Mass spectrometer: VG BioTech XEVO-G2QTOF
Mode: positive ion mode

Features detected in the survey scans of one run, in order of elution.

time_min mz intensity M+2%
0.82 1174.944 4.4e2 -
0.82 545.747 3.4e2 -
0.82 1469.321 3.4e2 -
0.82 1440.984 3.2e2 -
0.82 1006.043 3.0e2 -
0.82 920.557 7.2e2 -
0.82 1050.482 6.6e2 -
0.82 1386.365 6.2e2 -
0.82 1134.433 6.2e2 -
0.82 714.651 5.3e2 -
0.82 1343.399 5.2e2 -
0.82 1090.508 4.9e2 -
0.82 1259.427 4.8e2 -
0.82 1133.441 4.8e2 -
0.82 1357.017 3.8e2 -
0.82 1088.512 3.7e2 -
0.82 630.688 3.6e2 -
0.82 1006.010 3.6e2 -
0.82 1383.325 3.3e2 -
0.82 1260.380 3.1e2 -
0.82 1342.362 6.6e2 -
0.82 922.574 6.5e2 -
0.82 1257.422 6.1e2 -
0.82 796.590 5.1e2 -
0.82 1214.394 3.2e2 -
0.82 1046.477 8.8e2 -
0.82 1301.370 8.2e2 -
0.82 1130.490 6.0e2 -
0.82 1299.413 6.0e2 -
0.82 1216.468 5.0e2 -
0.82 1091.491 4.5e2 -
0.82 923.556 4.3e2 -
0.82 545.720 3.9e2 -
0.82 965.562 3.8e2 -
0.82 923.065 3.3e2 -
0.83 543.752 7.7e2 -
0.83 1173.471 5.0e2 -
0.83 1088.474 3.5e2 -
0.83 1386.398 3.4e2 -
0.83 1425.330 3.2e2 -
